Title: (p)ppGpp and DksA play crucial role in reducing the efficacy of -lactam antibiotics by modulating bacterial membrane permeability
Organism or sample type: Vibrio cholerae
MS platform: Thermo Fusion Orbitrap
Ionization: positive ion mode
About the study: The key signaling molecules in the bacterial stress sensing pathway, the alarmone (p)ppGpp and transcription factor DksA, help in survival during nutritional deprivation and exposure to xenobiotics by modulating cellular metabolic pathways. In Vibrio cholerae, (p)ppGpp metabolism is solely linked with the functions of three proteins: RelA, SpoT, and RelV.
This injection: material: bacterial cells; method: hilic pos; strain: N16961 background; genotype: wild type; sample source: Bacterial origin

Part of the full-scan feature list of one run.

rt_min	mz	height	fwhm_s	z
2.11	628.3825	1.2e4	26	-
2.11	452.0451	1.1e4	19	-
2.11	825.0641	8.8e3	23	-
2.11	526.5576	7.6e3	19	-
2.11	607.5591	7.4e3	11	-
2.11	362.5550	6.5e3	11	-
2.14	658.0668	7.0e4	25	-
2.14	442.0597	4.8e4	25	1
2.14	562.5249	4.7e4	34	-
2.14	495.0629	4.2e4	23	-
2.14	474.5524	2.5e4	25	-
2.14	882.5415	2.4e4	32	-
2.14	558.0515	2.4e4	25	-
2.14	548.0662	2.2e4	23	-
2.14	326.3782	2.0e4	9	-
2.14	712.5673	1.7e4	23	-
2.14	879.0662	1.6e4	25	-
2.14	874.5733	1.4e4	25	-
2.14	601.0692	1.2e4	21	-
2.14	666.0543	1.2e4	21	-
2.14	288.0412	7.1e3	18	-
2.14	868.0826	6.9e3	21	-
2.14	984.0749	6.9e3	18	-
2.14	527.5559	6.8e3	11	-
2.14	377.0138	6.5e3	27	-
2.17	289.0411	9.8e4	25	-
2.17	660.0636	7.5e4	25	1
2.17	230.0468	6.0e4	23	-
2.17	88.0637	4.5e4	25	-
2.17	603.0664	4.3e4	25	-
2.17	419.5523	4.2e4	23	-
2.17	234.0409	3.6e4	25	-
2.17	564.5220	3.5e4	34	-
2.17	194.0701	3.1e4	21	-
2.17	664.0576	3.0e4	23	-
2.17	821.0703	2.7e4	23	-
2.17	305.9764	2.5e4	37	-
2.17	819.0740	2.4e4	21	1
2.17	982.0773	2.0e4	25	-
2.17	981.0789	1.9e4	25	-
2.17	505.0481	1.7e4	25	-
2.17	823.0675	1.7e4	27	-
2.17	426.2618	1.5e4	19	-
2.17	566.5191	1.5e4	32	-
2.17	726.5276	1.5e4	34	-
2.17	73.0343	1.4e4	25	-
2.17	713.5663	1.3e4	25	-
2.17	286.0441	1.3e4	21	-
2.17	725.0497	1.3e4	23	-
2.17	555.5548	1.2e4	19	-
2.17	197.9728	1.2e4	34	-
2.17	192.1747	1.1e4	18	-
2.17	978.0834	1.1e4	27	-
2.17	871.5768	1.1e4	19	-
2.17	815.0794	9.3e3	23	-
2.17	606.3695	9.0e3	27	-
2.17	550.5623	8.0e3	19	-
2.17	584.3566	7.7e3	37	-
2.17	615.5283	7.6e3	30	-
2.17	428.0198	7.1e3	18	-
2.17	456.5185	7.0e3	30	-
2.17	559.5295	6.3e3	23	-
2.20	607.0605	1.0e5	25	1
2.20	872.0766	8.7e4	25	-
2.20	181.0376	8.2e4	23	-
2.20	232.0438	7.9e4	23	-
2.20	395.0477	7.6e4	23	-
2.20	339.0487	6.2e4	23	-
2.20	365.5505	6.2e4	23	-
2.20	606.0622	6.1e4	23	-
2.20	389.0565	6.0e4	25	-
2.20	364.5520	5.9e4	20	-
2.20	472.5554	5.8e4	23	-
2.20	471.5571	4.9e4	23	-
2.20	366.5490	4.8e4	20	-
2.20	473.5541	4.8e4	21	-
2.20	344.0415	4.5e4	23	-
2.20	656.0698	3.9e4	28	-
2.20	418.5537	3.8e4	25	-
2.20	604.0651	3.6e4	21	-
2.20	337.0516	3.6e4	23	-
2.20	367.5476	3.4e4	18	-
2.20	392.0520	3.3e4	25	-
2.20	549.0647	3.3e4	23	-
2.20	311.5487	3.2e4	21	-
2.20	420.5508	3.2e4	23	-
2.20	470.5585	3.0e4	20	-
2.20	196.0671	2.7e4	23	-
2.20	397.0448	2.4e4	23	-
2.20	341.0454	2.3e4	25	-
2.20	394.0489	2.2e4	23	-
2.20	313.5457	2.0e4	20	-
2.20	611.0545	1.9e4	25	-
2.20	817.0770	1.8e4	25	-
2.20	475.5510	1.7e4	21	-
2.20	90.0608	1.5e4	23	-
2.20	91.9665	1.5e4	37	-
2.20	525.5590	1.4e4	7	-
2.20	199.9699	1.3e4	34	-
2.20	711.5686	1.2e4	27	-
2.20	183.0347	1.0e4	21	-
2.20	284.0472	8.7e3	21	-
2.20	236.0379	8.6e3	16	-
2.20	708.0348	8.3e3	11	-
2.20	718.1538	7.8e3	18	-
2.20	309.5517	7.2e3	9	-
2.20	396.0456	6.9e3	11	-
2.20	605.5626	6.2e3	14	-
2.20	457.5174	6.2e3	9	-
2.23	605.0636	9.5e4	25	-
2.23	503.0511	6.0e4	23	-
2.23	450.0480	4.0e4	25	-
2.23	71.0372	3.7e4	25	-
2.23	417.5552	2.9e4	25	-
2.23	878.0682	2.6e4	27	-
2.23	312.5472	2.3e4	23	-
2.23	421.5494	2.1e4	7	-
2.23	291.0382	2.0e4	23	-
2.23	552.5589	2.0e4	23	-
2.23	310.5502	1.8e4	23	-
2.23	979.0813	1.5e4	11	-
2.23	390.0550	1.5e4	21	-
2.23	872.5758	1.5e4	21	-
2.23	368.5461	1.3e4	21	-
2.23	654.0731	1.3e4	27	-
2.23	416.5566	1.2e4	23	-
2.23	198.0642	9.9e3	23	-
2.23	290.0025	8.7e3	28	-
2.23	524.5605	8.6e3	19	-
2.23	105.0903	7.8e3	21	-
2.23	659.0649	6.8e3	18	-
2.26	360.3626	9.5e4	12	1
2.26	348.5151	1.5e4	30	-
2.26	454.5217	6.4e3	21	-
2.29	346.3469	6.0e4	9	1
2.29	130.0863	5.0e4	12	-
2.29	173.0921	2.1e4	26	-
2.32	758.9199	5.3e4	9	-
2.32	154.0863	1.2e4	9	-
2.32	102.0551	9.9e3	12	-
2.32	139.0696	8.3e3	42	-
2.32	124.0758	6.2e3	9	-
2.32	139.0754	6.2e3	11	-
2.32	132.0656	6.1e3	14	-
2.35	775.8548	9.7e4	7	-
2.35	752.9286	8.9e4	7	-
2.35	756.9227	8.8e4	9	-
2.35	773.8580	7.8e4	7	-
2.35	777.8520	7.0e4	9	-
2.35	796.7844	6.6e4	9	-
2.35	252.1091	5.1e4	10	-
2.35	360.2016	4.9e4	7	-
2.35	779.8493	4.7e4	7	-
2.35	771.8609	4.4e4	9	-
2.35	800.7792	4.3e4	10	-
2.35	750.9315	4.1e4	9	-
2.35	840.6402	3.1e4	10	-
2.35	193.1084	3.1e4	9	-
2.35	738.9509	2.7e4	9	-
2.35	760.9169	2.6e4	11	-
2.35	759.8806	2.4e4	7	-
2.35	398.1307	2.3e4	21	-
2.35	395.3999	1.9e4	7	-
2.35	821.7082	1.9e4	9	-
2.35	240.2686	1.8e4	9	-
2.35	792.7903	1.8e4	9	-
2.35	216.1594	1.8e4	23	-
2.35	688.4910	1.6e4	35	-
2.35	235.1191	1.5e4	7	-
2.35	757.8837	1.4e4	10	-
2.35	282.2217	1.4e4	269	-
2.35	160.0605	1.3e4	10	-
2.35	136.0757	8.4e3	39	-
2.35	125.0710	6.4e3	23	-
2.35	133.0860	6.4e3	14	-
2.38	798.7817	5.7e4	9	-
2.38	302.2077	5.6e4	10	-
2.38	817.7141	4.7e4	10	-
2.38	794.7870	4.2e4	9	-
2.38	332.4054	3.9e4	9	-
2.38	819.7108	3.9e4	9	-
2.38	815.7169	3.2e4	10	-
2.38	838.6432	2.4e4	21	-
2.38	780.8103	2.2e4	7	-
2.38	836.6459	2.2e4	12	-
2.38	822.6690	2.2e4	10	-
2.38	859.5730	1.8e4	10	-
2.38	803.7368	1.8e4	9	-
2.38	252.1887	1.7e4	336	-
2.38	845.5955	1.5e4	9	-
2.38	842.6377	1.5e4	14	-
2.38	824.6666	1.4e4	9	-
2.38	778.8134	1.4e4	7	-
2.38	784.8050	1.3e4	9	-
2.38	132.1020	1.1e4	72	-
2.38	183.1129	1.0e4	21	-
2.38	141.1639	9.5e3	60	-
2.38	368.2415	9.5e3	150	-
2.38	672.4091	9.2e3	25	-
2.38	320.2878	6.9e3	56	-
2.38	394.2829	6.8e3	9	-
2.38	282.2791	6.0e3	12	-
2.40	320.7170	5.6e4	12	-
2.40	186.8283	4.7e4	12	-
2.40	246.7841	4.4e4	10	-
2.40	125.0364	3.8e4	9	-
2.40	468.5820	3.4e4	9	-
2.40	318.7197	3.2e4	12	-
2.40	188.9021	3.1e4	7	-
2.40	119.0605	2.9e4	9	-
2.40	488.5506	1.8e4	10	-
2.40	843.5984	1.6e4	9	-
2.40	861.5703	1.6e4	9	-
2.40	384.1628	1.6e4	26	-
2.40	882.4995	1.5e4	9	-
2.40	805.7336	1.5e4	7	-
2.40	248.2221	1.4e4	12	-
2.40	717.5259	1.3e4	23	-
2.40	544.5117	1.3e4	9	-
2.40	378.6753	1.3e4	7	-
2.40	297.2176	1.2e4	14	-
2.40	285.2902	1.2e4	9	-
2.40	863.5664	1.2e4	9	-
2.40	414.6180	1.2e4	10	-
2.40	380.6725	8.7e3	10	-
2.40	137.1072	7.0e3	19	-
2.43	305.7155	8.5e4	9	-
2.43	302.8945	8.2e4	9	-
2.43	304.6134	3.7e4	9	-
2.43	195.1128	3.4e4	9	-
2.43	569.8894	1.1e4	24	-
2.43	304.7426	1.1e4	9	-
2.43	398.6439	1.1e4	7	-
2.43	304.6237	1.1e4	7	-
2.43	459.9800	9.6e3	24	-
2.43	617.1964	6.1e3	12	-
2.46	218.1751	5.4e4	21	-
2.46	212.2373	4.4e4	10	-
2.46	91.0546	2.4e4	12	-
2.46	328.1141	1.9e4	24	-
2.46	381.2174	1.3e4	30	-
2.46	312.3629	1.2e4	7	-
2.46	124.0870	1.1e4	210	-
2.46	330.1046	1.1e4	24	-
2.46	502.9730	9.8e3	21	-
2.46	365.0626	9.7e3	24	-
2.46	354.2260	9.3e3	14	-
2.46	308.1603	8.9e3	14	-
2.46	125.1074	7.5e3	26	-
2.49	304.2505	6.4e4	10	-
2.49	304.3524	4.4e4	10	-
2.49	304.2321	4.3e4	12	-
2.49	327.1067	3.2e4	28	-
2.49	342.1046	1.4e4	17	-
2.49	448.2542	9.4e3	23	-
2.49	91.0539	8.8e3	14	-
2.49	330.3152	7.3e3	16	-
2.52	137.0655	6.0e4	9	-
2.52	236.9153	1.3e4	28	-
2.52	357.1155	1.3e4	21	-
2.52	139.0525	1.3e4	17	-
2.52	175.0305	9.7e3	12	-
2.52	454.7341	9.5e3	9	-
2.52	174.9803	6.6e3	14	-
2.55	195.0989	9.6e4	17	1
2.55	426.9092	8.3e4	7	-
2.55	182.1037	8.2e4	17	1
2.55	308.8663	5.8e4	9	-
2.55	558.0385	5.6e4	7	-
2.55	348.0915	4.9e4	30	1
2.55	232.9362	4.8e4	7	-
2.55	500.8418	4.3e4	7	-
2.55	290.8948	3.8e4	9	-
2.55	314.3420	3.1e4	9	-
2.55	222.9770	2.8e4	7	-
2.55	214.9557	2.5e4	16	-
2.55	290.2844	2.5e4	9	-
2.55	502.8395	2.3e4	7	-
2.55	574.7742	2.3e4	7	-
2.55	542.0645	2.1e4	7	-
2.55	137.0608	1.6e4	12	-
2.55	271.0747	1.4e4	10	-
2.55	364.8275	1.3e4	7	-
2.55	595.9946	1.3e4	7	-
2.55	705.9037	8.1e3	7	-
2.55	79.0292	8.0e3	85	-
2.58	175.9988	7.5e4	17	-
2.58	170.0925	7.4e4	21	-
2.58	272.1857	5.1e4	9	-
2.58	244.2636	4.9e4	10	-
2.58	196.9836	4.6e4	17	-
2.58	412.3210	3.3e4	7	-
2.58	242.2843	3.2e4	17	-
2.58	253.0949	2.7e4	10	-
2.58	380.8014	2.3e4	10	-
2.58	382.7988	1.9e4	9	-
2.58	325.1017	1.5e4	26	-
2.58	199.0012	1.3e4	25	-
2.58	516.8399	9.7e3	7	-
2.58	250.1048	9.6e3	9	-
2.58	442.9315	7.8e3	12	-
2.58	110.0602	7.4e3	14	-
2.61	414.2154	4.4e4	10	-
2.61	434.3127	3.1e4	7	-
2.61	136.6206	2.5e4	12	-
2.61	137.4732	2.4e4	17	-
2.61	144.0656	2.0e4	12	-
2.61	188.0917	1.9e4	10	-
2.61	312.3261	1.9e4	10	-
2.61	234.1337	1.7e4	17	-
2.61	346.3105	1.7e4	9	-
2.61	168.9489	1.4e4	9	-
2.61	197.1285	1.3e4	9	-
2.61	226.0477	1.3e4	9	-
2.61	322.8669	1.2e4	10	-
2.61	222.0198	8.9e3	17	-
2.61	556.2755	8.6e3	49	-
2.61	651.2121	7.0e3	16	-
2.64	166.9508	7.9e4	10	-
2.64	140.0020	5.7e4	47	-
2.64	181.0285	4.9e4	46	-
2.64	276.2683	2.7e4	9	-
2.64	119.0353	2.1e4	17	-
2.64	356.9654	2.1e4	16	-
2.64	258.1701	1.8e4	21	-
2.64	110.0350	1.6e4	17	-
2.64	380.8255	1.5e4	16	-
2.64	150.9769	1.4e4	7	-
2.64	534.2911	1.3e4	26	-
2.64	342.2388	1.2e4	23	-
2.64	430.8982	1.2e4	17	-
2.64	324.8641	1.2e4	12	-
2.64	689.1680	1.1e4	21	-
2.64	384.8200	9.7e3	9	-
2.64	801.7399	9.1e3	26	-
2.64	458.9055	9.0e3	10	-
2.64	631.9950	8.5e3	14	-
2.64	110.0714	8.1e3	17	-
2.64	116.1071	6.9e3	14	-
2.64	73.0762	6.6e3	28	-
2.64	780.8108	6.3e3	16	-
2.64	334.3033	6.1e3	10	-
2.67	295.0663	4.6e4	12	-
2.67	114.0663	3.8e4	19	-
2.67	407.0367	3.5e4	9	-
2.67	422.0241	2.2e4	26	-
2.67	500.1041	2.1e4	17	-
2.67	402.0215	2.0e4	21	-
2.67	165.0509	2.0e4	44	-
2.67	184.0638	1.6e4	17	-
2.67	382.8228	1.6e4	12	-
2.67	398.7968	1.5e4	12	-
2.67	270.1112	1.3e4	16	-
2.67	396.7996	1.3e4	10	-
2.67	81.0449	1.3e4	274	-
2.67	158.0125	1.3e4	44	-
2.67	661.7930	1.2e4	14	-
2.67	647.9690	1.1e4	12	-
2.67	530.6879	1.0e4	9	-
2.67	400.7941	1.0e4	9	-
2.67	818.3594	1.0e4	173	-
2.67	883.4599	7.5e3	25	-
2.67	192.1594	7.2e3	7	-
2.67	75.0554	7.0e3	25	-
2.67	115.0877	6.5e3	19	-
2.69	437.9981	7.6e4	26	1
2.69	475.9540	4.1e4	18	-
2.69	332.2180	2.7e4	24	-
2.69	302.2843	2.2e4	12	-
2.69	511.9306	1.9e4	11	-
2.69	585.8633	1.6e4	24	-
2.69	434.3967	1.4e4	7	-
2.69	424.0215	1.3e4	26	-
2.69	327.0938	1.2e4	10	-
2.69	571.8865	1.1e4	14	-
2.69	153.0601	9.7e3	21	-
2.69	137.0614	8.6e3	19	-
2.69	659.7959	7.7e3	9	-
2.69	649.9666	7.2e3	12	-
2.69	107.0856	6.6e3	42	-
2.72	587.8605	2.0e4	14	-
2.72	477.9514	2.0e4	14	-
2.72	513.9281	1.3e4	26	-
2.72	465.0171	1.2e4	21	-
2.72	201.1597	8.6e3	10	-
2.72	735.7254	8.1e3	7	-
2.72	645.8189	7.4e3	12	-
2.72	548.5064	6.7e3	11	-
2.75	217.1547	3.5e4	7	-
2.75	200.0230	7.4e3	32	-
2.75	803.7368	7.3e3	23	-
2.75	283.2246	6.4e3	19	-
2.78	336.6906	8.0e4	30	-
2.78	269.1014	6.6e4	18	1
2.78	410.6233	4.0e4	26	-
2.78	394.6493	3.5e4	28	-
2.78	266.0885	2.6e4	21	-
2.78	164.0567	2.2e4	18	-
2.78	284.0989	1.3e4	18	-
2.78	845.5960	1.2e4	25	-
